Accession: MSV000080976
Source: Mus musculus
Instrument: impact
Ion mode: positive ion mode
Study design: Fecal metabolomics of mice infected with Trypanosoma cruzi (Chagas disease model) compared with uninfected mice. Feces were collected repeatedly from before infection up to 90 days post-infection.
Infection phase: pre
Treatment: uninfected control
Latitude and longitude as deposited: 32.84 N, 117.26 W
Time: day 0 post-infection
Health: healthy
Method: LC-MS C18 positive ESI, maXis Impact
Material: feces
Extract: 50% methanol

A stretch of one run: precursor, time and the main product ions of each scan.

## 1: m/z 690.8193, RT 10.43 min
peak_list = [(117.096, 999), (505.335, 889), (447.294, 883), (679.462, 823), (175.137, 813), (621.419, 768), (563.377, 743), (389.253, 682), (688.715, 677), (687.798, 580), (405.247, 552), (446.289, 540), (475.307, 536), (637.413, 526)]

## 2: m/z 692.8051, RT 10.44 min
peak_list = [(692.806, 999), (447.294, 85), (505.337, 77), (621.420, 77), (563.376, 69), (389.252, 68), (475.309, 66), (679.462, 65), (504.328, 61), (117.095, 60), (446.286, 60), (417.266, 59), (409.270, 54), (175.137, 53)]

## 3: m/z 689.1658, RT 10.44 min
peak_list = [(447.295, 999), (117.095, 958), (563.378, 882), (446.289, 816), (679.460, 816), (621.418, 813), (175.137, 805), (505.334, 799), (389.252, 757), (687.464, 684), (504.328, 625), (475.307, 622), (417.266, 608), (637.415, 593)]

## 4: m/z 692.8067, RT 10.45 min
peak_list = [(692.808, 999), (447.295, 92), (117.096, 83), (505.338, 83), (563.379, 81), (621.421, 76), (679.463, 73), (446.288, 70), (389.254, 69), (504.331, 66), (438.291, 64), (475.309, 64), (533.350, 56), (417.268, 55)]

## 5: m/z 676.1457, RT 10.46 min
peak_list = [(673.125, 999), (117.096, 954), (447.295, 879), (505.337, 874), (389.254, 837), (621.419, 801), (673.459, 778), (563.377, 734), (672.789, 696), (651.431, 695), (175.137, 693), (477.304, 621), (535.348, 592), (419.266, 560)]

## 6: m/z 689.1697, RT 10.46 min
peak_list = [(447.295, 999), (117.096, 881), (505.338, 843), (563.381, 771), (175.137, 746), (621.421, 719), (389.254, 702), (679.464, 695), (446.288, 644), (463.291, 613), (475.310, 603), (504.329, 595), (637.416, 594), (686.795, 591)]

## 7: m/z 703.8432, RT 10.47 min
peak_list = [(701.804, 999), (701.469, 980), (117.096, 768), (702.139, 683), (677.798, 624), (447.295, 613), (175.138, 547), (505.337, 546), (389.254, 524), (563.382, 521), (678.133, 468), (679.466, 468), (621.422, 461), (497.323, 455)]

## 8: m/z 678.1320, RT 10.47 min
peak_list = [(678.132, 999), (447.295, 98), (621.421, 86), (117.096, 86), (563.379, 81), (505.338, 80), (482.318, 79), (424.276, 75), (389.254, 75), (651.430, 74), (419.266, 74), (453.297, 71), (395.254, 62), (438.291, 60)]

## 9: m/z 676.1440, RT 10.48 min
peak_list = [(117.096, 999), (447.295, 898), (505.337, 851), (419.263, 740), (563.380, 719), (651.431, 675), (389.254, 640), (621.421, 632), (477.305, 599), (453.297, 596), (593.388, 563), (175.137, 541), (424.274, 536), (482.317, 529)]

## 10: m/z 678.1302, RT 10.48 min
peak_list = [(678.131, 999), (447.295, 94), (621.419, 84), (505.338, 81), (453.297, 78), (563.379, 77), (482.315, 76), (117.096, 74), (389.253, 74), (419.264, 70), (438.292, 64), (651.430, 64), (477.306, 63), (409.271, 61)]

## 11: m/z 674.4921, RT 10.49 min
peak_list = [(447.295, 999), (505.337, 860), (621.421, 839), (117.096, 832), (389.252, 739), (175.137, 702), (563.379, 679), (438.291, 679), (651.431, 659), (453.297, 647), (477.306, 645), (395.254, 612), (419.264, 612), (424.278, 611)]

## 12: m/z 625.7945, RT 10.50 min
peak_list = [(447.295, 999), (621.422, 854), (505.337, 819), (389.254, 782), (563.379, 750), (409.269, 554), (438.290, 489), (467.311, 441), (380.250, 375), (117.096, 373), (175.137, 372), (496.333, 364), (313.201, 300), (331.211, 253)]

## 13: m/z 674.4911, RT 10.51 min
peak_list = [(447.294, 999), (505.335, 925), (117.096, 897), (175.137, 741), (621.420, 738), (563.376, 730), (651.429, 722), (389.254, 719), (453.295, 664), (477.305, 658), (419.264, 656), (482.317, 640), (395.255, 600), (535.345, 573)]

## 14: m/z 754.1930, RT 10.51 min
peak_list = [(117.096, 999), (175.137, 711), (750.837, 698), (751.172, 484), (99.085, 462), (750.500, 459), (563.378, 454), (621.421, 442), (157.127, 437), (447.294, 425), (679.460, 419), (389.253, 417), (737.502, 397), (133.090, 373)]

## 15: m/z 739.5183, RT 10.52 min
peak_list = [(736.497, 999), (736.162, 829), (175.137, 759), (117.096, 754), (737.504, 529), (736.831, 500), (735.828, 390), (233.178, 384), (157.127, 366), (621.418, 338), (99.086, 316), (115.079, 312), (447.294, 311), (505.334, 302)]

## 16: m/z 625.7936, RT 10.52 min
peak_list = [(447.295, 999), (505.337, 869), (621.420, 839), (389.254, 815), (563.378, 780), (409.270, 605), (467.311, 567), (438.291, 531), (496.331, 453), (117.096, 444), (380.249, 433), (525.354, 290), (438.795, 284), (175.137, 273)]

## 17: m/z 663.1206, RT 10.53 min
peak_list = [(663.121, 999), (447.295, 85), (117.095, 75), (563.377, 68), (621.418, 63), (460.305, 63), (505.336, 59), (175.137, 58), (389.254, 58), (433.280, 58), (491.323, 51), (607.405, 51), (431.282, 49), (438.291, 46)]

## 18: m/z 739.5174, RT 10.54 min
peak_list = [(117.096, 999), (736.497, 937), (175.137, 791), (736.163, 696), (737.508, 608), (447.294, 511), (157.126, 499), (563.378, 469), (233.177, 460), (621.420, 446), (505.335, 445), (679.460, 412), (735.826, 409), (133.090, 405)]

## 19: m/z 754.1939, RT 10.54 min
peak_list = [(117.096, 999), (175.137, 896), (750.835, 708), (737.503, 653), (447.294, 646), (679.461, 622), (505.336, 611), (389.252, 609), (563.378, 586), (621.420, 544), (99.085, 543), (750.500, 531), (157.127, 514), (233.179, 506)]

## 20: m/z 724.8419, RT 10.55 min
peak_list = [(721.822, 999), (721.487, 991), (722.158, 661), (117.096, 533), (175.137, 443), (157.127, 349), (722.490, 341), (505.335, 273), (447.293, 258), (563.376, 254), (709.472, 250), (233.177, 249), (679.459, 244), (681.444, 239)]

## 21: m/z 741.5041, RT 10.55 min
peak_list = [(741.506, 999), (117.096, 89), (447.296, 72), (490.315, 69), (175.137, 68), (679.461, 66), (563.378, 63), (621.422, 61), (519.333, 58), (505.337, 57), (461.293, 56), (737.504, 56), (157.127, 52), (432.273, 52)]

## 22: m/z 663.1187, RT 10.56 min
peak_list = [(663.119, 999), (447.293, 73), (505.335, 64), (433.277, 62), (389.251, 59), (117.096, 59), (563.377, 54), (621.418, 53), (431.281, 49), (460.303, 48), (607.402, 47), (402.262, 47), (409.269, 44), (467.311, 44)]

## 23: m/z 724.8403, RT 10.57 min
peak_list = [(721.820, 999), (721.484, 932), (117.095, 916), (175.136, 792), (722.156, 771), (447.292, 657), (505.335, 607), (157.127, 478), (233.177, 465), (722.484, 456), (621.419, 437), (679.461, 428), (563.375, 422), (468.301, 401)]

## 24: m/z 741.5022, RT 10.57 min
peak_list = [(741.502, 999), (447.292, 85), (117.095, 71), (505.333, 71), (490.314, 69), (519.334, 64), (175.136, 64), (621.418, 63), (461.293, 63), (389.252, 63), (737.500, 62), (548.353, 62), (679.459, 60), (563.378, 60)]

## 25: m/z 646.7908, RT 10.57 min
peak_list = [(643.772, 999), (643.437, 600), (447.293, 523), (644.106, 441), (505.334, 419), (563.376, 401), (621.418, 381), (117.095, 361), (389.253, 348), (467.312, 299), (438.290, 250), (409.268, 246), (644.441, 234), (496.330, 232)]

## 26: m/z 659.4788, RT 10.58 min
peak_list = [(447.293, 999), (505.334, 865), (433.278, 840), (563.378, 794), (117.096, 772), (607.404, 739), (621.417, 739), (175.136, 719), (389.252, 715), (491.318, 666), (549.360, 613), (460.302, 609), (431.279, 572), (438.291, 567)]

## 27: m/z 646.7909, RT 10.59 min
peak_list = [(447.293, 999), (505.334, 941), (621.418, 921), (389.252, 887), (563.375, 782), (643.771, 733), (467.309, 555), (643.437, 543), (438.289, 537), (117.095, 524), (409.269, 468), (644.104, 467), (496.329, 380), (380.249, 376)]

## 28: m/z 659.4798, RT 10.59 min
peak_list = [(447.293, 999), (621.417, 918), (433.278, 869), (563.376, 839), (505.335, 807), (117.095, 793), (431.282, 758), (389.251, 739), (491.319, 737), (375.235, 642), (175.136, 615), (607.403, 600), (549.361, 599), (460.303, 597)]

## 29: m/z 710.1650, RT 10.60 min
peak_list = [(707.144, 999), (706.811, 625), (707.475, 595), (117.095, 528), (175.136, 430), (447.293, 413), (679.458, 378), (707.813, 356), (505.332, 346), (695.457, 337), (389.252, 317), (621.419, 301), (563.377, 300), (504.329, 283)]

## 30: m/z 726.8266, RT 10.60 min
peak_list = [(726.826, 999), (117.095, 84), (468.301, 74), (497.321, 69), (447.292, 66), (679.459, 64), (563.375, 63), (438.288, 63), (175.137, 62), (439.279, 61), (410.258, 60), (409.269, 60), (621.417, 59), (505.334, 58)]

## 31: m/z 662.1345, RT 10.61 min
peak_list = [(447.292, 999), (621.417, 865), (117.095, 734), (505.335, 730), (433.279, 724), (563.377, 713), (607.402, 675), (491.319, 664), (389.251, 648), (431.280, 621), (438.290, 577), (460.301, 558), (489.323, 553), (409.269, 546)]

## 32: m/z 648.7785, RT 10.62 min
peak_list = [(648.778, 999), (447.293, 166), (505.335, 149), (621.419, 137), (563.377, 135), (389.253, 135), (438.290, 133), (409.269, 108), (467.312, 101), (117.095, 85), (496.330, 83), (380.248, 74), (525.352, 59), (438.792, 56)]

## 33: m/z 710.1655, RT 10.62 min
peak_list = [(117.096, 999), (175.137, 772), (505.335, 741), (447.293, 723), (707.146, 678), (679.460, 645), (621.419, 612), (706.808, 546), (389.254, 542), (707.478, 534), (695.457, 525), (563.376, 523), (157.126, 491), (475.307, 491)]

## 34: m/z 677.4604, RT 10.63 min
peak_list = [(677.460, 999), (117.095, 80), (447.293, 72), (505.335, 65), (389.254, 63), (621.417, 54), (563.376, 53), (175.137, 52), (424.275, 47), (395.252, 46), (482.313, 45), (453.294, 44), (467.312, 44), (438.289, 43)]

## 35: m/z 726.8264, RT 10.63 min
peak_list = [(726.828, 999), (447.295, 74), (505.335, 74), (468.300, 73), (439.281, 73), (117.095, 71), (497.322, 66), (389.252, 63), (679.460, 63), (175.136, 62), (621.418, 61), (410.261, 60), (563.377, 58), (526.343, 57)]

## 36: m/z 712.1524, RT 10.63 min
peak_list = [(712.152, 999), (505.335, 79), (446.288, 73), (563.376, 72), (621.419, 72), (447.292, 68), (679.459, 68), (417.266, 64), (475.309, 62), (117.095, 61), (504.329, 61), (389.252, 61), (695.454, 60), (409.270, 57)]

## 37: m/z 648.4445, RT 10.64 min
peak_list = [(648.444, 999), (447.294, 111), (621.419, 96), (505.336, 88), (563.378, 87), (389.253, 82), (438.290, 77), (409.269, 76), (467.311, 67), (496.332, 53), (380.249, 51), (117.096, 45), (175.137, 38), (438.792, 34)]

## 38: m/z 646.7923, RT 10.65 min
peak_list = [(447.294, 999), (505.336, 891), (621.419, 797), (563.378, 767), (389.253, 703), (467.311, 523), (117.096, 500), (438.290, 490), (409.269, 471), (496.332, 378), (380.249, 374), (175.137, 368), (313.201, 275), (564.382, 260)]

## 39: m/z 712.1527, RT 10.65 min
peak_list = [(712.153, 999), (447.294, 84), (621.420, 80), (505.335, 72), (117.096, 70), (475.308, 67), (417.266, 64), (679.459, 64), (446.288, 62), (175.137, 60), (563.377, 60), (504.330, 59), (389.252, 58), (467.311, 57)]

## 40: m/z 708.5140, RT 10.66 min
peak_list = [(117.096, 999), (505.336, 896), (563.376, 772), (447.293, 771), (679.460, 733), (621.421, 697), (475.309, 682), (446.287, 680), (706.814, 664), (389.253, 634), (417.267, 631), (438.290, 630), (504.331, 627), (175.137, 609)]

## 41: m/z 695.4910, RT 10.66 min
peak_list = [(692.472, 999), (117.096, 859), (692.135, 785), (692.805, 720), (447.294, 653), (679.460, 625), (621.420, 581), (175.137, 575), (505.335, 547), (563.376, 523), (453.298, 517), (651.428, 500), (477.306, 494), (389.254, 485)]

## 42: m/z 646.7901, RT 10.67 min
peak_list = [(447.293, 999), (621.418, 868), (505.335, 859), (563.376, 768), (389.252, 749), (438.289, 537), (467.311, 530), (409.268, 500), (117.095, 465), (496.330, 432), (380.247, 417), (175.136, 364), (622.422, 306), (409.770, 276)]

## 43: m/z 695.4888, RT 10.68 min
peak_list = [(447.292, 999), (117.096, 980), (692.469, 968), (563.376, 845), (679.460, 798), (175.136, 792), (453.293, 760), (505.335, 759), (419.263, 753), (389.251, 680), (651.430, 678), (692.136, 673), (477.304, 658), (621.417, 650)]

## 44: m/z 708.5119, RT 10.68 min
peak_list = [(447.293, 999), (621.417, 841), (117.095, 813), (475.306, 811), (505.335, 806), (679.458, 796), (175.136, 789), (446.285, 779), (504.327, 773), (389.252, 755), (563.374, 704), (706.474, 695), (706.808, 681), (417.265, 659)]

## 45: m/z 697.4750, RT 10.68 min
peak_list = [(697.475, 999), (447.292, 92), (409.268, 89), (505.335, 82), (679.460, 81), (563.375, 77), (453.293, 75), (389.251, 73), (482.315, 72), (419.261, 70), (438.289, 70), (621.416, 69), (117.096, 69), (424.274, 67)]

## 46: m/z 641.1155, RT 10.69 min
peak_list = [(447.293, 999), (505.334, 893), (563.377, 784), (621.417, 718), (389.251, 709), (117.096, 604), (438.288, 517), (409.268, 463), (175.136, 434), (467.310, 434), (380.248, 335), (496.330, 330), (233.177, 310), (331.210, 285)]

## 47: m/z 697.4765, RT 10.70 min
peak_list = [(697.476, 999), (447.295, 84), (453.296, 76), (505.336, 75), (482.317, 73), (679.460, 73), (419.262, 69), (621.417, 68), (563.377, 68), (117.095, 66), (438.289, 66), (424.272, 65), (409.270, 63), (651.429, 63)]

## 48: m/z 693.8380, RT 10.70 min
peak_list = [(117.095, 999), (447.294, 980), (679.458, 944), (621.419, 928), (389.253, 902), (453.294, 872), (505.335, 857), (477.303, 799), (175.136, 766), (424.275, 765), (651.428, 720), (482.314, 686), (419.262, 669), (563.376, 668)]

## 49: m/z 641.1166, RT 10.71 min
peak_list = [(447.293, 999), (505.334, 991), (621.419, 763), (563.378, 755), (389.252, 732), (117.095, 658), (438.291, 542), (175.137, 536), (409.268, 524), (467.311, 415), (380.248, 370), (496.332, 327), (157.126, 311), (233.176, 280)]

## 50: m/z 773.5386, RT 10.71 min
peak_list = [(117.095, 999), (175.137, 837), (770.183, 699), (770.515, 640), (115.080, 485), (233.177, 477), (769.847, 466), (99.085, 445), (447.293, 376), (157.126, 360), (621.417, 348), (389.253, 341), (679.457, 337), (711.451, 330)]

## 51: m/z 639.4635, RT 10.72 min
peak_list = [(505.335, 999), (447.293, 968), (389.254, 765), (438.289, 670), (563.377, 662), (175.137, 659), (117.095, 642), (621.420, 634), (409.271, 519), (233.178, 476), (467.310, 465), (496.331, 398), (380.246, 391), (351.227, 387)]

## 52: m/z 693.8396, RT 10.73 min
peak_list = [(117.096, 999), (447.295, 897), (505.337, 822), (453.297, 816), (621.421, 810), (424.276, 731), (679.464, 725), (563.380, 705), (482.318, 662), (389.253, 657), (175.137, 646), (438.291, 639), (419.264, 621), (511.339, 615)]

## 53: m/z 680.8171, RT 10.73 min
peak_list = [(677.462, 999), (677.799, 984), (678.459, 847), (678.701, 679), (677.711, 630), (677.964, 626), (678.133, 619), (447.296, 500), (505.338, 496), (175.137, 455), (678.954, 441), (117.097, 412), (433.281, 390), (665.445, 371)]

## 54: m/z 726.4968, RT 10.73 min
peak_list = [(726.495, 999), (447.296, 78), (679.460, 75), (563.380, 74), (117.095, 73), (438.291, 68), (621.421, 67), (505.337, 63), (409.271, 62), (468.305, 59), (497.324, 57), (175.138, 56), (389.253, 56), (439.282, 55)]

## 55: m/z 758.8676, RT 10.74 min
peak_list = [(117.096, 999), (755.513, 877), (175.137, 834), (755.847, 716), (99.086, 456), (756.182, 431), (157.127, 413), (233.178, 361), (755.173, 342), (115.080, 319), (756.513, 314), (679.462, 313), (133.091, 306), (447.294, 302)]

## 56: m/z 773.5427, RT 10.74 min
peak_list = [(175.137, 999), (117.095, 950), (233.179, 542), (679.461, 515), (737.507, 515), (99.085, 504), (769.848, 498), (770.518, 496), (770.185, 474), (157.126, 470), (505.338, 456), (447.294, 433), (621.424, 429), (389.252, 428)]

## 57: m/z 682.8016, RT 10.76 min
peak_list = [(682.802, 999), (447.294, 101), (679.460, 97), (431.283, 93), (460.304, 93), (438.290, 90), (117.096, 83), (505.336, 81), (621.418, 79), (402.261, 79), (433.278, 79), (409.269, 78), (489.324, 77), (607.403, 76)]

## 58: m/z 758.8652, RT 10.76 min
peak_list = [(117.096, 999), (175.137, 679), (755.508, 655), (755.842, 517), (505.336, 491), (755.174, 445), (447.295, 444), (157.126, 427), (737.504, 390), (99.085, 388), (679.460, 380), (621.419, 374), (233.179, 373), (563.377, 367)]

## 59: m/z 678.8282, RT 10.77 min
peak_list = [(447.294, 999), (117.096, 957), (621.418, 768), (438.292, 768), (505.334, 762), (389.252, 755), (607.404, 744), (460.304, 722), (665.445, 707), (563.375, 704), (549.362, 691), (433.279, 673), (491.321, 664), (175.136, 654)]

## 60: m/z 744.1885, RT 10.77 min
peak_list = [(741.167, 999), (740.835, 737), (117.096, 675), (741.500, 650), (175.137, 583), (157.127, 350), (741.837, 345), (99.085, 341), (447.292, 335), (115.080, 322), (505.334, 318), (737.505, 302), (233.177, 296), (679.463, 296)]

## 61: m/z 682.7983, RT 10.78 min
peak_list = [(682.798, 999), (679.457, 99), (447.292, 86), (460.300, 84), (665.442, 82), (431.279, 80), (621.417, 79), (438.287, 78), (409.268, 75), (402.259, 74), (117.095, 73), (389.250, 71), (433.275, 71), (563.374, 70)]

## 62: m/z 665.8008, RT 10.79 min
peak_list = [(663.117, 999), (662.782, 928), (663.451, 725), (447.293, 423), (505.333, 385), (563.375, 345), (621.415, 321), (389.251, 298), (663.786, 277), (467.308, 264), (117.095, 264), (409.267, 251), (438.286, 250), (175.136, 229)]

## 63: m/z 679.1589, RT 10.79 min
peak_list = [(447.292, 999), (505.333, 928), (117.095, 923), (433.278, 824), (665.443, 781), (621.417, 770), (431.280, 741), (460.302, 738), (467.307, 731), (563.376, 728), (389.250, 724), (402.261, 706), (607.399, 683), (175.136, 670)]

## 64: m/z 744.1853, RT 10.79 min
peak_list = [(117.095, 999), (175.136, 932), (741.168, 734), (740.829, 662), (741.498, 602), (447.292, 567), (621.417, 564), (157.126, 550), (233.176, 509), (737.500, 492), (563.373, 471), (505.333, 461), (739.482, 452), (740.489, 448)]

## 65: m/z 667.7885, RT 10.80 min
peak_list = [(667.788, 999), (447.293, 120), (621.414, 103), (438.288, 103), (563.375, 102), (389.251, 97), (409.268, 96), (505.334, 95), (467.310, 95), (117.095, 81), (496.329, 72), (380.247, 63), (175.136, 54), (525.349, 50)]

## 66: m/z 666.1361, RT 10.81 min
peak_list = [(447.290, 999), (505.333, 889), (663.117, 864), (621.414, 777), (389.250, 734), (563.375, 712), (117.095, 705), (409.267, 642), (438.287, 635), (467.308, 596), (663.450, 517), (662.783, 498), (175.136, 444), (496.331, 399)]

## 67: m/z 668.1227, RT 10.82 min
peak_list = [(668.123, 999), (447.292, 181), (621.416, 147), (467.310, 140), (438.288, 139), (505.334, 138), (389.251, 133), (409.268, 124), (563.375, 121), (496.330, 118), (380.247, 94), (117.095, 78), (525.349, 76), (409.769, 69)]

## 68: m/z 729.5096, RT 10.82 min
peak_list = [(726.489, 999), (726.156, 768), (726.825, 637), (175.136, 532), (117.095, 479), (447.292, 376), (727.160, 352), (621.415, 344), (695.455, 344), (99.085, 338), (505.332, 332), (157.126, 330), (679.455, 317), (389.252, 310)]

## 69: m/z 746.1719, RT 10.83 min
peak_list = [(746.172, 999), (117.095, 76), (468.299, 70), (439.278, 63), (175.136, 62), (526.340, 60), (447.291, 59), (497.322, 57), (679.459, 57), (563.374, 57), (737.497, 56), (410.258, 55), (409.268, 53), (438.288, 53)]

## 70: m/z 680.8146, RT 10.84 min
peak_list = [(117.096, 999), (447.294, 960), (505.336, 859), (433.279, 836), (621.420, 794), (389.254, 749), (563.376, 747), (491.320, 686), (665.446, 680), (607.402, 661), (175.137, 644), (460.302, 611), (431.281, 604), (489.323, 599)]

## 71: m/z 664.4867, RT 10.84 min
peak_list = [(447.295, 999), (621.421, 927), (505.336, 898), (467.311, 834), (438.290, 777), (409.269, 758), (389.253, 753), (563.377, 738), (380.248, 593), (496.332, 566), (117.095, 549), (175.137, 490), (525.353, 386), (371.244, 368)]

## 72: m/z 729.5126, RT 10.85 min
peak_list = [(117.095, 999), (175.137, 911), (447.293, 849), (726.493, 836), (726.159, 732), (505.337, 661), (563.376, 658), (504.329, 606), (679.459, 597), (389.253, 595), (157.127, 592), (621.419, 562), (475.308, 552), (446.286, 549)]

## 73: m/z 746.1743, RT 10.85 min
peak_list = [(746.176, 999), (447.293, 76), (468.301, 76), (117.095, 73), (497.322, 68), (410.259, 65), (439.281, 65), (526.342, 65), (737.502, 59), (563.377, 59), (409.270, 57), (555.364, 56), (505.336, 55), (175.136, 55)]

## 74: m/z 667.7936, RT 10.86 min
peak_list = [(667.794, 999), (447.296, 103), (505.337, 92), (621.421, 91), (563.380, 85), (438.291, 84), (389.255, 82), (409.271, 71), (467.312, 68), (496.334, 64), (380.250, 59), (117.096, 55), (525.354, 44), (175.137, 39)]

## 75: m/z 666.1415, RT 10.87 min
peak_list = [(447.296, 999), (505.338, 880), (621.421, 848), (563.380, 793), (389.254, 745), (409.270, 621), (438.292, 612), (467.312, 607), (117.096, 592), (175.137, 510), (380.250, 450), (496.335, 447), (525.355, 335), (438.794, 327)]

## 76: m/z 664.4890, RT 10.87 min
peak_list = [(447.297, 999), (505.338, 875), (621.421, 832), (563.381, 741), (438.292, 697), (389.255, 692), (409.270, 654), (467.312, 636), (496.333, 518), (117.096, 503), (380.250, 418), (175.138, 410), (525.354, 352), (467.814, 318)]

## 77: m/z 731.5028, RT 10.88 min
peak_list = [(731.503, 999), (475.309, 73), (117.095, 73), (447.296, 70), (679.463, 67), (621.420, 67), (505.337, 64), (389.254, 60), (446.288, 60), (504.332, 59), (417.269, 59), (438.292, 58), (533.353, 56), (467.313, 52)]

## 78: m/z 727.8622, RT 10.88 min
peak_list = [(117.096, 999), (446.289, 986), (447.296, 956), (679.463, 952), (175.137, 946), (505.337, 915), (621.420, 867), (475.311, 850), (504.330, 820), (725.493, 818), (389.254, 813), (409.268, 782), (563.379, 744), (695.461, 713)]

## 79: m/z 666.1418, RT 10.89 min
peak_list = [(447.296, 999), (505.338, 869), (621.421, 855), (563.379, 783), (389.254, 733), (438.292, 631), (467.312, 585), (117.096, 549), (409.271, 488), (496.334, 437), (380.249, 418), (175.138, 381), (525.357, 318), (467.814, 307)]

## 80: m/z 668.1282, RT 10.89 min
peak_list = [(668.128, 999), (447.295, 137), (438.291, 126), (621.421, 123), (409.271, 123), (505.338, 117), (563.380, 114), (467.312, 113), (389.254, 108), (496.333, 91), (380.249, 76), (117.096, 72), (525.354, 69), (438.793, 57)]

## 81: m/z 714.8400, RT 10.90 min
peak_list = [(117.095, 999), (711.821, 949), (679.460, 864), (175.138, 837), (712.152, 784), (621.420, 764), (447.296, 743), (711.487, 733), (563.379, 713), (467.312, 699), (477.305, 683), (709.473, 652), (505.338, 651), (453.297, 648)]

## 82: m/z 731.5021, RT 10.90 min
peak_list = [(731.503, 999), (117.096, 76), (447.294, 70), (475.309, 70), (446.288, 67), (621.419, 67), (505.337, 63), (504.330, 60), (417.268, 59), (533.352, 58), (563.378, 55), (496.332, 52), (438.292, 51), (679.466, 51)]

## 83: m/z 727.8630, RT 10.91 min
peak_list = [(117.095, 999), (175.138, 851), (447.296, 830), (504.330, 818), (446.288, 806), (505.336, 757), (679.462, 728), (621.420, 699), (475.311, 669), (417.267, 625), (563.379, 625), (409.271, 620), (389.253, 608), (405.250, 593)]

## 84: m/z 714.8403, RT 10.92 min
peak_list = [(117.096, 999), (679.463, 894), (175.137, 885), (447.297, 835), (505.336, 817), (621.420, 811), (482.316, 795), (477.307, 760), (453.297, 749), (709.474, 736), (563.381, 699), (424.277, 675), (389.254, 668), (467.312, 629)]

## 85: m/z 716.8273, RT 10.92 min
peak_list = [(716.827, 999), (453.298, 83), (447.296, 78), (424.275, 74), (117.096, 69), (511.337, 68), (679.462, 68), (709.474, 66), (482.317, 66), (438.292, 62), (505.338, 61), (409.272, 57), (621.422, 57), (467.313, 56)]

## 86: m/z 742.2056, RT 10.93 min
peak_list = [(716.492, 999), (716.828, 673), (716.159, 641), (740.497, 356), (717.161, 291), (468.303, 249), (117.096, 237), (175.137, 235), (679.462, 223), (447.296, 221), (621.420, 212), (439.285, 207), (497.323, 200), (737.503, 200)]

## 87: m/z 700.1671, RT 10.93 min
peak_list = [(697.144, 999), (696.809, 695), (697.481, 602), (697.812, 342), (682.137, 234), (175.137, 206), (682.464, 197), (117.095, 170), (698.148, 135), (447.294, 128), (682.803, 117), (679.466, 116), (505.338, 112), (621.423, 111)]

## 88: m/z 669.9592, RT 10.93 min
peak_list = [(667.794, 999), (667.459, 848), (668.128, 630)]

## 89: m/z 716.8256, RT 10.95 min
peak_list = [(716.827, 999), (447.296, 72), (453.296, 71), (505.338, 68), (424.276, 67), (438.292, 67), (482.319, 66), (117.095, 64), (709.473, 63), (511.340, 57), (409.270, 56), (679.461, 56), (467.312, 56), (395.255, 55)]

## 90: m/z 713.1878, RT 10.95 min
peak_list = [(447.296, 999), (117.096, 984), (709.475, 867), (453.297, 832), (175.138, 823), (482.318, 793), (621.420, 776), (505.338, 773), (424.276, 756), (563.379, 738), (467.312, 732), (419.265, 685), (511.338, 661), (438.292, 637)]

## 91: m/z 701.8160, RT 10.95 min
peak_list = [(701.817, 999), (682.467, 82), (682.135, 74), (117.096, 73), (447.297, 68), (505.337, 67), (433.278, 57), (621.421, 57), (389.255, 56), (489.321, 56), (679.461, 55), (409.272, 55), (563.381, 54), (431.285, 53)]
